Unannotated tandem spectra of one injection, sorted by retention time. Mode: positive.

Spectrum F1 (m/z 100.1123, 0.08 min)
peakList:
  53.0395: 4
  55.0554: 100
  83.0840: 73
  100.1101: 60

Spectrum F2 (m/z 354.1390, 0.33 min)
peakList:
  59.0493: 7
  131.0283: 100
  189.0671: 10
  247.1073: 33
  337.0992: 9

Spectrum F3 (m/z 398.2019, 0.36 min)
peakList:
  131.0348: 16
  180.0389: 12
  224.1013: 10
  233.0794: 18
  243.9970: 19
  254.0854: 8
  257.1269: 9
  316.0006: 28
  326.1939: 16
  338.0119: 10
  338.1457: 26
  340.0316: 56
  340.0924: 13
  345.0935: 13
  354.1862: 11
  357.0974: 100
  362.1028: 23
  398.2004: 79

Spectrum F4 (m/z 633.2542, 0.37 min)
peakList:
  112.8958: 16
  136.9415: 18
  255.1149: 20
  292.8753: 19
  294.8781: 26
  299.1407: 100
  301.1190: 57
  303.1313: 19
  316.9169: 16
  329.1356: 20
  333.1432: 97
  341.1245: 18
  427.1463: 21
  453.0179: 15
  515.2197: 18
  551.2104: 26
  573.0515: 16
  615.2457: 28

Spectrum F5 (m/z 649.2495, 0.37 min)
peakList:
  218.9417: 5
  231.1110: 4
  292.8765: 8
  294.8704: 5
  299.1373: 21
  301.1151: 7
  316.9223: 5
  319.1238: 5
  429.1653: 4
  513.2081: 3
  514.1864: 4
  531.2166: 5
  589.1502: 3
  589.2217: 4
  589.2520: 3
  631.2439: 6
  632.2381: 4
  649.2518: 100

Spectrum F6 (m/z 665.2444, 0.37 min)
peakList:
  136.9390: 4
  218.9430: 4
  233.0931: 4
  292.8786: 6
  298.1122: 4
  315.0977: 10
  315.1357: 17
  316.9174: 4
  333.1067: 8
  443.1414: 12
  461.1574: 3
  529.2083: 19
  530.1888: 5
  587.2098: 6
  605.2299: 12
  629.2203: 6
  647.2321: 24
  665.2512: 100

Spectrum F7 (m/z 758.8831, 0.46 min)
peakList:
  222.9768: 5
  417.0149: 46
  418.0227: 84
  418.9983: 14
  419.0090: 34
  419.0192: 21
  425.1522: 21
  426.1349: 71
  583.2583: 87
  616.9963: 34
  696.8927: 36
  697.1143: 100
  698.8148: 27
  698.9315: 27
  699.1160: 59
  699.1313: 9
  714.9333: 18

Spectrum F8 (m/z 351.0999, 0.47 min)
peakList:
  59.0655: 2
  136.9368: 3
  153.1011: 1
  183.0477: 1
  197.0795: 1
  218.1068: 2
  250.1251: 3
  252.9118: 7
  268.0943: 2
  269.0007: 5
  269.0288: 1
  269.1144: 1
  269.1454: 5
  291.0847: 3
  307.1988: 3
  310.1223: 3
  333.2005: 2
  351.0990: 100

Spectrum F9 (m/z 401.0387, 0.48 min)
peakList:
  88.1164: 3
  136.9425: 6
  281.1422: 2
  283.1089: 8
  296.9449: 3
  302.1411: 2
  302.9439: 2
  303.1046: 4
  303.1250: 2
  318.9405: 2
  319.0895: 15
  340.8851: 2
  341.1216: 2
  345.0220: 3
  345.1444: 8
  372.1419: 2
  383.9703: 2
  401.0381: 100

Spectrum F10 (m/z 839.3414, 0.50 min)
peakList:
  425.1350: 53
  453.1660: 100
  839.3370: 15

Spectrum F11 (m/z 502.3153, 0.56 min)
peakList:
  70.0686: 4
  88.0779: 67
  88.1140: 97
  119.0870: 53
  135.0815: 11
  281.1408: 11
  415.2123: 100
  500.6953: 6

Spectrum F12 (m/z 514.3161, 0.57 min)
peakList:
  55.0585: 4
  83.0882: 11
  100.1139: 59
  119.0870: 52
  135.0816: 12
  281.1392: 11
  295.1176: 3
  415.2112: 72
  512.6782: 5
  514.3142: 100

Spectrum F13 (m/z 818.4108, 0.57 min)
peakList:
  119.0871: 11
  281.1387: 6
  387.1810: 27
  404.2074: 16
  415.2122: 100
  432.2385: 49
  818.4088: 26

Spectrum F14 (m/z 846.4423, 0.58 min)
peakList:
  119.0870: 14
  135.0820: 6
  281.1396: 14
  295.1189: 5
  397.2018: 5
  415.2109: 100
  432.2373: 50
  846.4376: 17

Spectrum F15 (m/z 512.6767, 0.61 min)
peakList:
  89.0641: 15
  97.0769: 19
  98.0979: 15
  100.1139: 15
  119.0913: 12
  133.0877: 27
  177.1141: 16
  185.0097: 18
  319.0802: 15
  327.1987: 100
  379.1092: 19
  415.2103: 28
  453.1552: 67
  453.1800: 18
  454.1616: 18
  459.3475: 19
  477.3365: 33
  495.3756: 53

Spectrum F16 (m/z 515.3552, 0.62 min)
peakList:
  83.0882: 11
  100.1143: 100
  101.1156: 45
  119.0869: 46
  120.0902: 20
  135.0817: 10
  281.1391: 7
  282.1426: 6
  415.2117: 24
  416.2158: 92
  513.6771: 6

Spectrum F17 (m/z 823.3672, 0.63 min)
peakList:
  409.1626: 15
  437.1940: 100
  823.3698: 34

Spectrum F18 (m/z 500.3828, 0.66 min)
peakList:
  133.0844: 6
  177.1101: 4
  249.1873: 9
  277.2160: 5
  279.2311: 10
  297.2395: 3
  331.2669: 4
  371.2305: 13
  387.3268: 6
  401.3428: 10
  411.3242: 10
  429.3371: 38
  439.3345: 4
  447.3460: 53
  465.3574: 39
  483.2552: 3
  483.3621: 53
  500.3823: 100

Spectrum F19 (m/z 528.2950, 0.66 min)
peakList:
  100.1138: 15
  114.0929: 16
  119.0866: 52
  133.0896: 7
  135.0803: 12
  239.1480: 7
  248.0236: 8
  260.0084: 8
  281.1384: 13
  283.1768: 7
  304.0477: 7
  327.2031: 35
  334.0614: 14
  415.2104: 100
  429.2289: 13
  468.1351: 56
  493.3751: 16
  511.3794: 18

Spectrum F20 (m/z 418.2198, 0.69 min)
peakList:
  107.0868: 2
  119.0863: 43
  120.0897: 40
  121.0941: 13
  133.0664: 3
  135.0807: 6
  136.0849: 4
  137.0881: 2
  249.1142: 3
  284.1486: 2
  418.2199: 100

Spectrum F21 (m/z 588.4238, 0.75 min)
peakList:
  88.1141: 4
  133.0858: 3
  174.1526: 2
  177.1087: 5
  201.1891: 3
  260.0020: 4
  337.1587: 3
  415.2101: 2
  438.1926: 3
  459.2749: 5
  459.2921: 3
  468.1348: 5
  489.2191: 5
  528.1565: 6
  528.1972: 3
  535.3829: 3
  571.4027: 22
  588.4297: 100

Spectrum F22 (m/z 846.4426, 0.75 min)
peakList:
  119.0868: 10
  281.1396: 9
  415.2108: 100
  432.2372: 25
  846.4381: 12

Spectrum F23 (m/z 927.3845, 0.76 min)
peakList:
  453.1594: 21
  513.1801: 100
  867.3587: 51
  927.3812: 63

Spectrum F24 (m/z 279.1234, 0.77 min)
peakList:
  98.9770: 100
  111.0451: 5
  133.0656: 7
  149.0237: 60
  158.9974: 76
  159.0334: 62
  173.0505: 6
  201.0469: 61
  205.0856: 6
  219.0183: 15
  219.0546: 25
  219.0921: 16

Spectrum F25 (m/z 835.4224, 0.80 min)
peakList:
  421.2188: 100
  437.1926: 13
  835.4187: 50

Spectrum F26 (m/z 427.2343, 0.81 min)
peakList:
  59.0631: 23
  89.0593: 1
  100.1128: 5
  101.1151: 4
  131.0893: 1
  177.1062: 1
  206.1662: 1
  283.1724: 3
  323.0339: 1
  328.2296: 1
  391.3230: 3
  409.3358: 1
  410.3230: 11
  427.2359: 100

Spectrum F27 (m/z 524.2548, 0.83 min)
peakList:
  331.1285: 12
  377.0907: 5
  387.1940: 7
  395.1020: 16
  433.1539: 8
  451.1641: 100
  507.2270: 8
  524.2503: 21

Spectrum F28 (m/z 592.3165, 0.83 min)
peakList:
  88.1139: 1
  100.1124: 5
  331.1315: 2
  377.0873: 1
  387.1945: 3
  395.0999: 4
  433.1537: 2
  451.1637: 19
  493.2132: 13
  592.3163: 100

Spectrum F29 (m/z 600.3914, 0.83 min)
peakList:
  100.1135: 4
  119.0860: 5
  133.0886: 1
  135.0830: 1
  177.1102: 1
  230.2497: 2
  281.1328: 1
  295.1201: 1
  297.1323: 1
  371.2242: 2
  415.2119: 18
  415.2625: 2
  493.1558: 2
  501.2850: 6
  538.1228: 2
  540.1706: 2
  583.4434: 3
  600.3899: 100

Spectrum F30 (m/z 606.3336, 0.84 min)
peakList:
  100.1134: 5
  331.1320: 3
  387.1925: 3
  395.1033: 5
  433.1577: 3
  451.1650: 45
  550.2701: 23
  606.3325: 100

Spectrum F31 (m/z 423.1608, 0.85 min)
peakList:
  101.1124: 1
  175.0146: 1
  219.1813: 1
  293.0324: 2
  294.0289: 3
  296.1732: 1
  324.1802: 1
  346.0149: 2
  349.0955: 2
  350.0978: 10
  387.3237: 1
  405.3381: 3
  406.1604: 15
  423.1576: 100

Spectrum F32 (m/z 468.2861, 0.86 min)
peakList:
  83.0881: 3
  100.1141: 26
  184.0721: 6
  239.1502: 3
  283.1794: 2
  331.1306: 3
  377.0983: 2
  387.1963: 1
  387.3239: 3
  395.1069: 5
  415.3293: 3
  427.1396: 1
  433.1424: 2
  433.3317: 3
  450.3659: 1
  451.1650: 14
  451.3539: 6
  468.2856: 100

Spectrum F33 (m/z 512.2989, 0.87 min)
peakList:
  100.1137: 22
  133.0855: 3
  279.1238: 3
  283.1769: 6
  327.1997: 5
  351.1331: 3
  397.1010: 3
  413.1961: 10
  415.2108: 3
  431.3487: 2
  452.1666: 4
  453.1676: 8
  459.3714: 3
  477.3833: 3
  495.2236: 12
  495.3270: 2
  495.3878: 6
  512.2995: 100

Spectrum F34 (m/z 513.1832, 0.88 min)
peakList:
  100.1134: 2
  185.0130: 2
  189.0209: 3
  215.0389: 2
  229.0527: 3
  233.0487: 4
  275.0599: 2
  289.0730: 2
  319.0861: 5
  379.1072: 6
  423.1472: 2
  453.1579: 37
  478.3832: 2
  513.1783: 100

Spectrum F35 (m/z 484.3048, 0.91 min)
peakList:
  83.0876: 3
  88.0771: 4
  88.1140: 12
  100.1140: 33
  133.0653: 9
  251.1288: 13
  385.2021: 3
  389.3442: 2
  403.3581: 6
  413.3418: 7
  431.3522: 14
  449.3632: 9
  467.3742: 10
  484.3065: 100

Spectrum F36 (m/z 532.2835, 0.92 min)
peakList:
  55.0583: 1
  83.0870: 1
  100.1130: 16
  119.0872: 4
  415.2147: 1
  433.1785: 9
  497.3579: 2
  515.3678: 1
  526.3550: 1
  530.5864: 1
  532.2827: 100

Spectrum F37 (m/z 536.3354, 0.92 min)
peakList:
  100.1143: 12
  119.0892: 3
  133.0685: 2
  223.1679: 2
  277.2188: 6
  399.1842: 3
  405.3074: 2
  415.0447: 2
  437.2335: 5
  449.1518: 2
  451.1665: 3
  465.3663: 3
  483.3808: 5
  501.3940: 24
  519.2266: 5
  519.3956: 3
  534.6198: 2
  536.3400: 100

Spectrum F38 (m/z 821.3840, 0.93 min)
peakList:
  407.1841: 99
  437.1947: 100
  453.1674: 6
  821.3865: 48

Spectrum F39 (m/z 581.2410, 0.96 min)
peakList:
  253.0944: 5
  295.1070: 21
  437.1963: 4
  461.1513: 8
  461.1985: 6
  463.2139: 7
  519.1496: 15
  519.1857: 12
  521.1147: 5
  521.1752: 9
  521.2182: 5
  521.2739: 6
  521.3094: 16
  521.3315: 9
  525.2482: 5
  545.3140: 8
  563.2430: 7
  581.2385: 100

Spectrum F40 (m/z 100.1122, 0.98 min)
peakList:
  53.0416: 5
  55.0578: 100
  83.0875: 76
  100.1139: 67

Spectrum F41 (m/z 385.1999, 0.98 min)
peakList:
  133.0653: 100
  235.1316: 6
  251.1273: 46
  265.1468: 11
  332.2700: 9
  350.2780: 6
  385.2015: 12

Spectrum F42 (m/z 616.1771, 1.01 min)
peakList:
  459.2802: 1
  498.1576: 1
  557.1662: 10
  599.4319: 1
  616.1780: 100

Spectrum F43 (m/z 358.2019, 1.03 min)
peakList:
  59.0631: 4
  149.0242: 9
  152.0667: 4
  173.1303: 8
  205.0843: 8
  215.0184: 4
  229.0419: 4
  256.9637: 40
  285.1237: 4
  313.1418: 17
  341.0952: 100
  358.2015: 73

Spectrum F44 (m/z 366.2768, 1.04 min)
peakList:
  83.0867: 11
  88.1140: 6
  98.9849: 23
  100.1132: 100
  155.0466: 10
  211.1095: 15
  267.1729: 34
  366.2776: 82

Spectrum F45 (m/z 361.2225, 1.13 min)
peakList:
  105.0346: 5
  111.0063: 11
  129.0186: 38
  139.0048: 10
  154.9251: 8
  157.0157: 5
  163.0739: 12
  164.0826: 8
  185.0798: 68
  205.0734: 5
  240.9857: 64
  256.9533: 8
  259.1546: 32
  287.1540: 5
  301.1330: 14
  302.1458: 7
  344.2200: 7
  361.2270: 100

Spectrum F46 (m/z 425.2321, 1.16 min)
peakList:
  133.0657: 100
  135.0829: 8
  136.9308: 22
  141.0898: 15
  159.1140: 16
  177.1282: 11
  187.1165: 7
  192.9904: 9
  196.9543: 33
  233.1194: 9
  249.0609: 13
  253.0153: 19
  291.1612: 68
  309.0775: 23
  362.3104: 12
  365.1411: 90
  379.2260: 8
  425.2371: 42

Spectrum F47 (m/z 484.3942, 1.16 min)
peakList:
  88.0773: 29
  88.1146: 20
  100.1127: 9
  119.0872: 6
  133.0856: 6
  263.1267: 8
  279.2335: 6
  281.2482: 6
  327.1991: 11
  365.1420: 7
  389.3432: 13
  397.2034: 16
  403.3538: 33
  413.3413: 30
  421.3645: 14
  431.3521: 58
  449.3601: 63
  467.3705: 100

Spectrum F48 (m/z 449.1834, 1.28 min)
peakList:
  117.0107: 10
  147.0212: 8
  165.0305: 4
  213.0092: 2
  224.0551: 2
  243.0183: 26
  319.0471: 2
  320.0542: 2
  323.1772: 2
  353.1881: 3
  361.0955: 2
  375.1153: 2
  376.1098: 4
  403.3474: 2
  417.1574: 10
  431.3496: 4
  432.1772: 38
  449.1844: 100

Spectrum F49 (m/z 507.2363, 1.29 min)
peakList:
  59.0633: 24
  365.2697: 2
  366.2720: 8
  391.1118: 2
  406.2632: 2
  414.7677: 5
  447.2606: 2
  490.1863: 1
  490.2363: 4
  507.2379: 100

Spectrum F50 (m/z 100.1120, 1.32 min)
peakList:
  53.0424: 4
  55.0578: 100
  83.0877: 78
  100.1143: 68

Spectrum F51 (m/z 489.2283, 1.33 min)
peakList:
  59.0632: 26
  105.0719: 1
  119.0859: 3
  120.0878: 1
  133.0657: 4
  134.0674: 3
  135.0783: 1
  231.1080: 1
  249.1138: 6
  250.1139: 4
  292.1685: 1
  309.1787: 3
  415.2118: 1
  416.2178: 3
  426.2332: 1
  431.1791: 2
  472.2839: 4
  489.2272: 100

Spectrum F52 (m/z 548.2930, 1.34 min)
peakList:
  100.1130: 9
  147.0188: 5
  184.0738: 75
  243.0170: 12
  417.1550: 8
  419.0632: 4
  425.2618: 4
  449.1844: 83
  475.1357: 6
  502.3227: 4
  505.2236: 9
  505.2442: 10
  531.1904: 10
  531.3724: 5
  531.3899: 5
  548.2849: 100

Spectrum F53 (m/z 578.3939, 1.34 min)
peakList:
  184.0731: 11
  502.3287: 6
  520.3395: 100
  578.3910: 15

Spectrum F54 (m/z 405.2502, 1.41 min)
peakList:
  129.0184: 61
  130.0219: 28
  131.0229: 23
  139.0024: 43
  140.0053: 27
  141.0067: 24
  157.0154: 22
  159.0172: 23
  185.0806: 53
  186.0846: 53
  187.0858: 51
  219.0389: 24
  260.1589: 23
  261.1592: 43
  275.1015: 33
  330.1686: 23
  331.1654: 100
  363.2262: 49

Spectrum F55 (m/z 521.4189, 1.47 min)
peakList:
  104.1067: 27
  105.1115: 6
  125.0003: 5
  184.0731: 100
  185.0757: 29
  391.3564: 6
  467.3906: 7
  485.3973: 9
  503.3335: 55
  503.4070: 25
  504.2505: 6
  521.4180: 80

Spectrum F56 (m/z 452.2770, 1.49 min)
peakList:
  83.0876: 5
  100.1124: 81
  239.1458: 11
  279.2338: 9
  389.3428: 35
  399.3222: 12
  417.3341: 18
  434.3693: 6
  435.1572: 4
  435.3487: 11
  452.2788: 100

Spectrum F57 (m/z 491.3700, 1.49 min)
peakList:
  88.0774: 7
  88.1132: 29
  89.0803: 1
  89.1160: 9
  425.2231: 1
  431.1713: 2
  473.3563: 1
  491.3636: 100

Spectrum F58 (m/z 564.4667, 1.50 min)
peakList:
  100.1124: 4
  119.0853: 29
  133.0639: 6
  279.1223: 8
  331.1433: 4
  413.1975: 10
  435.1715: 4
  547.2701: 100

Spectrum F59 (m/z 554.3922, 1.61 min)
peakList:
  184.0733: 13
  478.3304: 8
  496.3406: 100
  554.3947: 14

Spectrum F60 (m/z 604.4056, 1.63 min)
peakList:
  184.0727: 9
  519.3333: 8
  528.3552: 5
  546.3540: 100

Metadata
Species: Homo sapiens
This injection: material: plasma; clinical group: scleroderma with PAH; method: reversed-phase LC-MS, positive mode, QTOF; treatment: peak exercise
Title: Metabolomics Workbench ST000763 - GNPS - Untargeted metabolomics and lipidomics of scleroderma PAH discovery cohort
